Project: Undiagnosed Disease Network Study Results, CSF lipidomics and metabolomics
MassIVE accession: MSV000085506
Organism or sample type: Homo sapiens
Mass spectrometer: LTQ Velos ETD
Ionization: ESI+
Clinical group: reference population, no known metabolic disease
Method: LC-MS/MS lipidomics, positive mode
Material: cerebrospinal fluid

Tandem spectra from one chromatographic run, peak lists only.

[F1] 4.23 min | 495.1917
195.0574 2
313.1253 2
369.1889 11
439.1060 100
440.0185 2

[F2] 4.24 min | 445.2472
237.2080 13
255.1937 13
297.2692 12
311.0504 15
313.3542 20
327.1596 19
357.0918 11
360.2058 20
371.0877 21
381.9773 18
389.1447 19
391.4026 12
399.4922 13
413.3977 15
426.4082 23
427.2895 100
429.2263 63
436.7350 13

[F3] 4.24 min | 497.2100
97.0050 18
149.0367 6
167.0472 8
189.0317 20
195.0425 5
197.0580 50
241.0634 13
245.0945 100
301.1573 38
314.1244 5
370.1870 10
371.1899 5
391.1084 7
401.2102 53
419.2206 15
440.1328 11
441.1351 7
447.1712 12

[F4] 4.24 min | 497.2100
197.0485 13
245.0864 1
301.1150 3
370.1754 1
371.1932 2
401.2036 42
409.1067 2
419.2056 100
439.1370 3
440.1251 13
441.1151 14
447.1374 22
465.1393 55
465.7922 2
479.1603 25
497.2033 3

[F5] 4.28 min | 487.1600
431.2151 21
440.0724 81
469.1163 20
476.3732 17
482.1107 100

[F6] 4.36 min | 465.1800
331.1461 4
369.2196 1
377.0890 3
387.2047 63
407.1723 4
408.1922 17
409.1329 55
409.7545 1
433.1707 100

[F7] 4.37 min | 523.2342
323.3669 1
382.1756 1
383.8183 1
435.3282 3
447.1072 2
463.2458 21
465.1674 100
466.3953 1
467.1370 2
481.2950 1
485.1691 3
486.2953 1
487.4082 1
491.2998 1
503.1180 3
505.4228 4

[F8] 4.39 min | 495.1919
195.0529 2
313.1383 2
369.2127 11
383.0753 1
439.1471 100
439.9176 3

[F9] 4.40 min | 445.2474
192.2440 16
253.2404 13
311.2839 13
312.2074 16
319.1193 8
333.1666 10
349.1796 9
357.2000 13
373.1707 8
385.1139 15
389.2735 12
408.9914 16
410.4989 11
427.2733 84
428.2854 38
429.0629 67
436.8329 14
445.2511 100

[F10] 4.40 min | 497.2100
127.0159 14
181.0266 34
195.0423 45
196.0459 24
197.0580 18
245.0946 49
284.1137 14
301.1572 16
313.1208 23
314.1243 42
315.1263 23
369.1838 23
370.1870 78
371.1897 64
401.2106 22
439.1288 21
440.1329 100
441.1349 100

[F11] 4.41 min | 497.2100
195.0129 2
196.1223 1
197.0497 13
301.0948 3
369.1847 3
370.2298 10
371.1841 8
401.2133 44
409.1094 2
419.1814 100
439.1680 16
440.1448 75
441.0997 86
447.1310 22
454.9876 1
465.1506 55
466.1632 2
479.1873 28

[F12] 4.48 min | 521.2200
222.7679 12
303.1001 17
309.2646 11
392.6906 19
409.2193 28
447.2761 14
452.1477 11
461.1550 72
463.2109 41
469.3092 16
477.4025 16
485.2351 64
486.3565 11
489.3666 28
499.3193 19
503.2835 100
504.3337 73
516.0527 24

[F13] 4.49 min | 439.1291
165.0049 2
179.0452 3
195.0147 42
209.0599 2
257.1082 1
259.1966 2
283.1623 6
313.1049 100
327.1929 1
379.2560 2
383.0440 30
409.1075 1
421.2238 3

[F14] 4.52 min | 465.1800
331.1509 4
377.1544 2
387.2048 61
408.2327 3
409.1355 49
433.1833 100
447.1939 1

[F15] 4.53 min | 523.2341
123.0688 3
423.3122 3
433.2253 4
435.2501 4
437.1745 5
461.3462 4
463.1929 43
464.2716 6
465.1608 100
467.1174 13
470.3384 4
473.6560 5
486.7755 5
487.5693 4
491.2774 3
505.2785 15
517.3471 4
523.2290 93

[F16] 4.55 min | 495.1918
195.0177 2
313.0826 1
369.1450 12
383.0875 1
439.1234 100
440.1140 3
495.1925 30

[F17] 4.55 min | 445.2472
138.9834 24
179.1432 36
208.2613 15
233.0990 18
249.1920 19
273.2062 22
341.1026 19
342.2481 20
385.3624 18
387.2636 72
409.1600 17
413.2637 15
425.2908 22
426.4490 58
427.2259 47
428.2622 100
429.1980 30
436.3513 48

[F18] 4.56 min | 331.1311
83.0678 11
101.1015 5
175.0568 67
180.9828 6
227.0403 8
231.0620 43
271.3066 1
275.0779 100
301.2005 2
313.1768 4

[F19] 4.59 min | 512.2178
308.1588 2
340.3311 2
409.4449 3
424.2353 2
437.4836 2
449.2195 1
451.8898 3
455.3669 3
456.2478 6
466.1644 2
467.2397 3
468.2238 2
470.1125 2
494.2469 10
495.3391 100
503.4590 4
504.3663 5
506.5815 3

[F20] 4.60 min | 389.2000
175.0158 4
176.0197 3
177.0202 3
231.0793 1
232.0822 2
233.0829 3
276.0717 3
277.0733 5
331.1295 3
332.1348 26
333.1367 100
389.1995 20

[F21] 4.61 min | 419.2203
189.0317 23
245.0945 100
301.1572 19
419.2180 1

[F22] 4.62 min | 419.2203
209.0882 2
245.0806 34
301.1275 100
363.1849 10
388.2068 2
401.2527 3

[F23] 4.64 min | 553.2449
253.0720 2
306.1577 2
387.3004 2
423.3535 2
425.0536 4
453.2219 2
465.2901 2
474.7336 2
493.2312 10
495.1794 100
495.9503 2
497.1299 4
509.2353 2
517.3721 3
534.4131 2
535.3074 6
536.3499 2
544.8049 13

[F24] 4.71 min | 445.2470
164.1028 9
167.1875 14
179.1491 11
181.1505 31
203.2161 16
357.3390 19
359.3136 9
383.1649 16
385.1574 41
387.1425 10
409.2878 11
415.0787 13
417.3301 17
426.2469 14
427.2356 49
428.2249 45
429.0596 43
445.2465 100

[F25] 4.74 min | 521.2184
293.1447 11
303.2390 44
335.2237 14
337.2717 11
377.3764 17
407.3335 12
421.3379 12
433.3547 12
461.1519 57
463.1819 32
464.2398 15
465.2411 17
477.2391 10
495.7320 19
503.2338 100
504.4106 36
515.6760 78
516.6082 14

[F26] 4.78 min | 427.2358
123.0307 9
185.0810 29
203.0112 8
269.0387 23
295.1689 15
297.1072 20
315.1835 63
339.0205 17
353.1839 10
367.1609 47
369.2837 14
381.2805 13
383.0519 10
391.2717 13
395.3140 11
398.2257 9
409.2074 100
410.3017 28

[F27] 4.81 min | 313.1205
83.0924 57
138.0993 44
139.1203 8
153.1562 8
174.9962 25
195.2478 1
225.1437 3
227.1560 7
231.0609 4
239.1544 2
253.1269 5
257.0702 100
267.1675 4
271.2613 3
277.2412 3
281.2534 2
283.1853 3
295.2010 16

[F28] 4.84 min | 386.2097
123.0539 2
139.1803 2
241.1779 2
312.3714 2
313.2877 3
314.1544 6
326.1817 8
327.3000 3
328.0724 5
330.8658 4
340.3898 3
345.2764 2
350.3142 6
351.3105 9
354.3250 4
367.4003 2
368.2237 15
369.2366 100

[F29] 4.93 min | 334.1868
97.0670 31
99.0542 17
109.1493 23
111.1404 11
113.0546 20
115.1172 17
141.1694 10
149.1479 16
157.1585 13
167.1466 17
169.1183 30
171.0754 29
257.2464 11
274.2327 13
288.2125 13
299.1642 22
316.2588 97
317.1552 100

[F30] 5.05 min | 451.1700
117.0103 4
135.0210 3
147.0211 3
165.0317 16
175.0160 7
181.0267 2
231.0789 8
275.0690 5
313.1212 5
321.0300 7
331.1316 100
339.0406 11
369.1841 8
377.0930 42
387.1947 45
395.1030 69
433.1553 45
451.1650 26
